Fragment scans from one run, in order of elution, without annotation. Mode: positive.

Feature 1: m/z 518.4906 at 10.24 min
mz,intensity
81.0336,1
93.0357,2
94.0304,2
95.0396,2
105.0358,1
107.0519,2
111.0852,2
122.0711,2
123.0856,1
133.0729,3
135.0859,2
147.0885,3
161.1065,1
170.1706,2
181.0615,1
182.1687,1
193.1743,2
219.1553,1
239.2250,1
245.2121,3
250.2368,7
251.2389,1
256.2513,3
257.2472,1
262.2368,100
263.2422,21
264.2480,1
280.2493,18
281.2519,8
500.4792,3
516.3576,1

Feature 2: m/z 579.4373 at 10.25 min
mz,intensity
95.0147,1
105.0382,1
133.0728,1
147.0918,1
159.0924,1
175.0882,1
231.1209,1
323.1866,19
324.1899,5
325.2005,2
327.2181,2
577.4226,3
579.4367,100

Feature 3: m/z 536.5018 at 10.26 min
mz,intensity
81.0344,2
94.0308,3
96.0452,3
105.0390,1
109.0685,3
111.0853,2
119.0557,1
121.0705,1
122.0670,2
133.0718,3
135.0887,2
136.0905,2
159.0889,1
161.1073,2
171.0938,2
226.1599,2
235.1907,1
250.2345,8
256.2463,6
262.2370,100
263.2395,20
264.2504,7
265.2544,1
280.2502,15
281.2525,4
282.2640,8
299.2903,1
355.0607,2
500.4896,1
518.4923,3
519.4999,2
533.4031,2
533.4542,3
533.5013,1
534.3907,2
534.4590,3

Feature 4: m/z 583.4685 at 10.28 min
mz,intensity
109.0703,1
121.0699,1
133.0717,1
145.0748,1
151.0847,1
157.0755,1
299.1835,1
323.1868,3
324.1904,3
325.2015,7
326.2041,1
327.2189,6
328.2204,1
329.1962,2
329.2343,1
580.4420,18
580.6386,1
581.4506,28
583.4682,100

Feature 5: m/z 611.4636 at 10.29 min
mz,intensity
109.0707,1
135.0900,1
147.0873,1
161.1064,1
187.1266,1
325.2037,1
327.2126,1
353.1990,5
355.2142,100
356.2175,21
357.2268,9
358.2329,1
551.4394,5
552.4437,2
553.4644,2
608.4548,1
608.6718,2
609.4526,11
609.6737,2
611.4628,48

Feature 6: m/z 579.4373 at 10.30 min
mz,intensity
105.0382,1
109.0687,1
119.0548,1
121.0708,1
133.0731,1
147.0907,1
159.0913,1
161.1084,1
321.1662,1
323.1866,13
324.1902,3
325.2014,3
327.2166,2
576.4316,1
577.4255,2
579.4372,100

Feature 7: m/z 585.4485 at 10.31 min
mz,intensity
190.1120,1
325.2007,1
326.2054,2
327.2174,5
328.2209,1
329.1960,1
329.2337,1
582.4545,9
583.4675,46
585.4481,100

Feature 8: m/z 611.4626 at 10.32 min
mz,intensity
95.0517,3
105.0379,4
107.0551,3
122.0728,2
134.0785,2
135.0913,2
147.0898,3
185.1105,2
187.1282,4
295.1894,2
307.1898,7
308.1927,3
325.1994,5
327.2169,4
339.1823,4
352.3788,5
353.1996,20
354.2036,3
355.2146,65
356.2160,14
357.2284,18
358.2283,6
358.3106,2
359.2140,4
551.4422,34
552.4434,10
553.4188,5
553.4613,5
554.4252,2
608.4388,7
608.5204,3
608.6674,17
609.3528,2
609.4495,43
609.6840,4
611.4594,100

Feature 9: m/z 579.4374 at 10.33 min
mz,intensity
323.1865,9
324.1908,2
325.2019,1
577.4274,1
579.4372,100

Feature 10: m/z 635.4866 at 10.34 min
mz,intensity
82.9083,1
105.0376,2
107.0532,1
109.0698,1
119.0559,1
137.0340,1
145.0723,1
147.0896,1
173.1092,1
215.1289,1
223.1264,1
255.1970,1
296.1849,1
321.1685,1
323.1866,1
347.2426,1
353.2169,7
354.2240,2
377.2603,2
379.2638,2
381.1934,3
381.2387,2
382.1989,1
383.2102,1
577.4086,1
578.4272,1
579.4348,33
580.4393,12
581.4465,2
593.4341,1
594.4515,1
606.6112,1
632.5065,2
633.1399,1
633.5037,7
635.4866,100

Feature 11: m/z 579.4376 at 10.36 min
mz,intensity
323.1859,9
324.1900,3
325.1996,2
327.2159,1
464.3044,1
576.4284,3
577.4277,3
579.4367,100

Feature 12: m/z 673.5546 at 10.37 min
mz,intensity
109.0696,3
121.0703,1
123.0858,2
135.0876,3
137.1028,2
147.0900,5
149.1063,4
159.0894,3
161.1075,7
175.1236,3
179.0566,2
187.1235,2
189.1413,3
201.1420,2
203.1595,3
215.1596,3
255.1950,2
271.2264,2
297.2443,3
350.2991,3
355.2123,2
381.3429,10
382.3459,4
383.3644,1
415.2377,2
417.3027,44
418.3048,10
419.3108,2
446.2449,4
447.2517,2
558.3756,13
559.3760,4
611.4603,3
670.5037,53
671.5046,35
673.5515,100

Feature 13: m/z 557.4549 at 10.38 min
mz,intensity
95.0507,20
107.0550,7
119.0544,11
121.0670,7
123.0518,8
131.0580,7
134.0750,8
135.0868,14
143.0593,17
145.0777,8
147.0906,13
149.1071,11
159.0907,13
160.0986,8
161.1089,12
171.0948,12
175.0852,11
177.1053,10
183.0985,8
185.1107,8
187.1277,8
283.2753,8
299.1881,21
300.1834,12
301.1696,10
301.1965,16
302.2428,12
303.2164,59
304.2197,13
325.2055,11
554.2655,10
554.4336,16
554.6152,11
555.3513,8
555.4365,100
557.4543,72

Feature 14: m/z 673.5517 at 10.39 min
mz,intensity
95.0509,2
109.0696,2
121.0703,2
123.0874,2
135.0882,3
137.0411,3
147.0910,4
149.1066,3
159.0905,2
161.1083,7
163.1229,2
173.1079,2
175.1240,2
179.0555,2
187.1257,2
201.1435,3
203.1604,2
215.1591,1
255.1933,2
257.2074,2
297.2440,4
310.2578,1
350.2943,2
381.3411,8
382.3446,3
417.3029,60
418.3055,14
419.3100,2
446.2457,3
447.2486,1
558.3755,7
559.3796,2
611.4681,3
670.5037,25
671.4995,21
673.5506,100

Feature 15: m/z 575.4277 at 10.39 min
mz,intensity
83.0506,2
93.0362,1
95.0173,1
111.0480,1
119.0581,2
145.0749,2
149.1046,2
165.1031,2
171.0930,2
173.0702,1
185.1108,2
186.0431,4
262.2272,2
303.2228,1
317.1966,6
317.2327,2
319.2167,2
320.2406,2
321.1644,7
321.2350,2
322.1716,2
323.1869,22
324.1870,3
335.2476,1
351.1674,8
463.3001,27
464.2986,8
465.3066,2
513.4213,2
515.4435,3
516.4393,2
517.4590,1
572.4883,4
573.3895,2
573.4504,22
575.4264,100

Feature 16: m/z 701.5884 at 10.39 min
mz,intensity
95.0518,29
97.0666,84
109.0708,21
121.0714,28
133.0733,18
135.0873,31
147.0906,63
149.1067,43
159.0912,44
161.1066,70
163.1238,18
173.1095,21
175.1224,34
179.1209,18
185.1105,19
187.1265,33
189.1423,21
201.1435,38
203.1594,42
213.1446,18
215.1585,35
237.1310,23
255.1933,100
256.1977,23
293.1993,26
297.2429,20
311.2595,89
312.2635,28
402.2951,26
409.3717,63
410.3786,32
438.2949,22
535.4124,29
642.5428,19
683.5292,18
699.5244,49

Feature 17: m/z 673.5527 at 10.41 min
mz,intensity
81.0327,2
95.0509,3
109.0701,2
123.0881,3
135.0884,6
147.0908,8
149.1062,6
159.0925,5
161.1079,10
173.1096,3
175.1238,4
179.0575,4
189.1408,3
201.1409,2
215.1596,4
243.1940,2
255.1934,3
257.2109,4
283.2278,2
297.2468,4
310.2621,3
355.2170,2
374.2641,3
381.3431,19
382.3450,7
415.2389,2
417.3018,56
418.3064,18
419.3093,3
563.3605,4
564.3589,2
611.4633,3
612.4719,2
670.5052,7
671.4905,20
673.5494,100

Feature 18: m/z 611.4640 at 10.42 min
mz,intensity
105.0372,1
133.0731,1
147.0911,1
325.2010,1
327.2147,1
353.1989,2
354.2018,1
355.2139,22
356.2173,5
357.2272,5
358.2327,1
359.2148,1
367.2155,1
551.4440,1
553.4520,2
608.4281,12
608.6672,2
609.4464,12
609.6768,1
611.4622,100

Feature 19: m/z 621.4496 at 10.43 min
mz,intensity
109.0694,3
119.0554,3
145.0745,3
283.1910,4
289.9302,4
309.9385,3
331.9391,6
351.9478,6
353.9468,4
363.2784,18
364.2836,3
365.1994,97
366.2039,25
367.2115,4
367.2748,3
369.2281,4
393.9619,11
395.9608,3
413.9682,6
415.9661,4
455.9804,9
457.9818,3
475.9890,14
476.9961,4
477.9837,19
540.0023,60
541.0051,6
558.0151,20
559.0198,3
561.4213,13
562.4277,8
563.4414,5
565.4580,14
618.4793,4
619.5247,40
621.4511,100

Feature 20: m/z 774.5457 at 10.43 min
mz,intensity
95.0507,6
97.0682,6
107.0536,4
120.9361,24
135.0904,4
145.9706,7
163.9841,57
176.9675,5
184.0515,21
203.1577,5
307.2864,13
347.1730,4
371.2458,5
383.3545,4
394.3319,4
414.2686,4
445.2577,7
463.2195,23
464.2248,6
611.5385,7
612.5497,4
633.5193,33
634.5258,18
635.5349,3
651.5320,7
652.5352,4
687.4944,4
713.5391,4
731.5010,100
732.5074,43
733.5049,14
771.5566,9
771.6311,15
772.0594,4
772.5826,16
774.5432,84

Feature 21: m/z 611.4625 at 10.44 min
mz,intensity
93.0346,1
105.0383,1
109.0697,1
122.0738,1
133.0745,2
145.0751,1
146.8845,1
147.0911,1
151.0824,1
162.8832,1
173.1080,1
233.0973,1
247.1145,1
285.2076,1
325.2039,1
327.2173,2
352.1880,1
353.1979,6
354.1966,1
355.2144,21
356.2173,4
357.2298,10
358.2314,2
359.2162,1
359.2481,1
377.2979,1
552.4434,1
553.4521,2
554.4504,1
608.4198,21
608.4688,6
608.6699,2
609.3533,1
609.4406,21
609.6760,1
611.4586,100

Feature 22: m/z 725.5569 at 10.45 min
mz,intensity
83.0477,1
101.0381,1
104.0752,1
159.0885,1
160.0910,1
187.1251,1
201.1451,1
257.2102,1
303.1468,1
317.1593,2
337.2592,2
338.2704,1
347.2130,1
349.1930,1
363.2187,1
423.3280,1
428.3727,1
439.1976,1
469.3085,38
470.3136,12
471.3116,1
481.3754,1
495.2643,2
551.3258,1
593.5112,2
594.5093,1
665.4916,1
668.5490,1
685.4323,3
686.4365,1
711.5135,1
722.5405,4
723.4384,1
723.5009,2
723.5745,3
725.5574,100

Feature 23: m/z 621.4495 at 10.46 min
mz,intensity
145.0739,2
147.0903,2
289.9268,2
303.2181,2
329.9482,3
331.9409,8
339.1822,3
351.9502,5
363.2761,25
364.2798,6
365.1993,23
366.2067,7
367.2147,7
367.2604,5
373.9547,4
393.9627,11
395.9628,3
413.9699,7
415.9659,7
416.9550,3
455.9803,10
457.9797,3
475.9886,12
477.9839,19
478.9932,2
540.0024,55
541.0083,5
558.0187,17
561.4246,11
562.4275,3
563.4427,13
565.4557,5
618.4860,3
619.4544,4
619.5256,53
621.4487,100

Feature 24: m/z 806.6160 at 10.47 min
mz,intensity
496.3183,1
803.6249,1
804.6383,1
806.6154,100

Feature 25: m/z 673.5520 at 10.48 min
mz,intensity
95.0517,6
109.0692,7
121.0707,4
123.0887,6
125.1031,6
133.0724,7
135.0894,11
147.0891,14
149.1060,13
151.0485,7
159.0911,8
161.1083,24
163.1229,6
173.1086,5
175.1245,11
187.1249,5
201.1427,6
213.1444,6
215.1602,11
229.1756,5
255.1956,6
257.2078,6
293.2005,4
297.2439,13
311.2614,5
381.3420,39
382.3473,10
383.3569,6
400.2780,5
417.3010,21
418.3069,5
563.3518,5
611.4590,5
670.5128,14
671.4927,17
673.5433,100

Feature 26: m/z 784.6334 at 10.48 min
mz,intensity
79.0180,1
96.0468,2
97.0672,1
108.0490,1
133.0706,3
135.0894,1
147.0891,1
247.2243,3
259.2262,17
260.2305,3
264.2537,2
276.2535,100
277.2567,18
278.2618,2
294.2669,11
295.2690,2
310.2990,2
328.3101,20
329.3137,5
366.3274,3
394.3600,4
395.3637,2
406.3597,4
424.3719,14
425.3741,4
574.5558,4
575.5590,2
586.5546,32
587.5587,16
588.5672,8
589.5677,3
604.5641,20
605.5698,10
606.5712,2
766.6213,9
767.6247,6

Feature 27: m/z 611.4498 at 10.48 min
mz,intensity
93.0374,1
95.0163,2
95.0540,1
109.0689,2
121.0711,2
133.0725,1
145.0774,1
151.0884,1
157.0771,1
159.0904,1
161.0725,1
165.0645,1
171.0940,1
173.0715,1
173.1094,1
177.1012,1
183.0952,1
307.1917,3
324.1951,1
325.2030,1
327.2180,5
340.3072,1
341.1950,1
352.1895,2
352.3942,1
353.1971,5
355.2147,16
356.2187,3
357.2300,24
358.2362,5
359.2397,2
608.4385,10
608.6696,3
609.4474,14
609.6722,2
611.4478,100

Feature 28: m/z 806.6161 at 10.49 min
mz,intensity
496.3219,1
803.6247,1
806.6159,100

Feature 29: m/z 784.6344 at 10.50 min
mz,intensity
81.0342,1
119.0559,2
121.0708,2
133.0731,2
135.0884,3
147.0915,1
161.1065,2
247.2247,4
259.2261,17
260.2288,2
264.2551,2
276.2539,100
277.2565,24
278.2559,2
294.2647,12
295.2702,4
310.2957,3
328.3095,18
329.3129,7
366.3238,3
367.3318,2
394.3591,5
406.3592,4
424.3714,17
425.3791,6
426.3798,2
574.5532,5
575.5572,2
586.5543,36
587.5556,16
588.5681,11
589.5692,4
604.5642,19
605.5671,11
766.6215,11
767.6276,6

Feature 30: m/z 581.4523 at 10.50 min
mz,intensity
93.0358,1
99.0487,1
105.0355,1
107.0566,1
109.0688,1
121.0699,1
133.0742,1
135.0865,1
145.0747,1
151.0849,1
159.0908,1
175.0925,1
199.1206,1
231.1196,1
282.2633,2
299.2852,1
323.1851,14
324.1868,3
325.2027,12
326.2064,3
327.1817,1
327.2179,2
537.4592,1
578.4307,4
578.6681,1
579.3619,1
579.4373,50
579.6481,1
581.4521,100

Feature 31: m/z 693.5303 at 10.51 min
mz,intensity
124.0126,2
126.0096,1
149.1066,1
152.0416,1
353.2194,1
372.2755,1
374.2932,2
383.3643,1
411.2627,4
412.2614,1
433.3089,1
434.3142,1
436.2797,5
437.2834,2
438.2937,4
439.2838,1
440.2742,2
630.5388,2
631.5461,1
632.5530,1
652.4911,1
690.5274,1
691.5408,1
693.5300,100

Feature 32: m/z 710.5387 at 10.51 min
mz,intensity
315.1822,1
454.2906,48
455.2948,12
456.2944,3
457.2942,1
551.3282,1
707.5479,1
708.5620,1
710.5385,100

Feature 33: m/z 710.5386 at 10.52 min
mz,intensity
454.2911,54
455.2957,13
456.2942,4
457.2911,1
707.5573,1
708.5489,1
710.5394,100

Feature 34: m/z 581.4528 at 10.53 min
mz,intensity
159.0923,1
161.1065,1
282.2634,1
323.1868,5
324.1896,1
325.2024,15
326.2052,4
327.1838,1
327.2173,1
537.4595,1
578.4280,1
579.3633,1
579.4371,15
581.4531,100

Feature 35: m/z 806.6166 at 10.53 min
mz,intensity
315.1836,1
496.3079,1
497.3298,1
581.4411,1
644.5579,1
723.5733,1
738.5749,1
741.5806,2
803.6349,3
804.5998,1
806.6168,100

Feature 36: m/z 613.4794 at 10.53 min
mz,intensity
95.0509,1
125.0673,1
151.0828,1
173.1089,1
340.3081,1
343.2126,1
353.1978,1
354.2011,1
355.2125,8
356.2160,2
356.2848,1
357.2298,24
358.2321,5
359.2390,2
377.2246,1
551.4413,1
553.4554,1
610.4542,2
610.6264,1
611.3819,1
611.4642,28
613.4801,100

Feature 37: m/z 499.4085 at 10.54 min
mz,intensity
109.0351,5
109.0689,4
119.0561,4
158.9373,4
220.1561,4
221.1704,8
241.1385,3
242.1738,3
243.1554,9
496.5474,4
497.3545,6
497.3900,6
499.4087,100

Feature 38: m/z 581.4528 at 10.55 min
mz,intensity
95.0543,1
109.0692,1
282.2650,1
323.1858,6
324.1909,1
324.2184,1
325.2013,16
326.2059,4
327.2188,3
329.1941,1
537.4646,1
538.4673,1
578.6605,1
579.4376,15
579.5120,1
581.4530,100

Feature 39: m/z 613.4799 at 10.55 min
mz,intensity
90.9427,1
105.0377,1
109.0687,1
122.0702,1
133.0739,1
135.0531,1
327.1836,1
327.2184,1
355.2155,10
356.1628,2
356.2188,2
357.2296,27
358.2342,5
359.2266,1
360.2281,1
377.2279,1
403.3118,1
553.4531,1
610.4540,4
610.6114,1
611.3676,1
611.4641,32
613.4791,100

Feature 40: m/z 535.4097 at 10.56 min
mz,intensity
81.0358,1
93.0356,2
95.0162,3
107.0532,2
109.0336,1
121.0340,1
121.0728,1
123.0531,1
133.0728,1
135.0889,1
145.0739,2
147.0884,1
149.0697,2
157.0728,1
159.0934,1
161.0694,1
185.1128,1
201.1430,1
212.1317,1
217.1398,1
252.2505,4
262.2337,1
264.2521,35
265.2549,4
279.1577,1
282.2647,7
283.2754,1
299.2899,1
307.1897,14
308.1968,2
430.3220,1
497.2778,1
532.3910,1
532.4387,1
533.4156,2
535.4095,100

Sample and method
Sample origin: Sarcophyton glaucum
Instrument: maXis
Extract: dichloromethane-methanol (1:1)
Method: C18 reverse phase, ESI positive, maXis
Material: soft coral crude extract
Latitude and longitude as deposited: 7.83 N, 134.52 E
Strain: S. glaucum clade F
Study: Sarcophyton coral samples from Palau
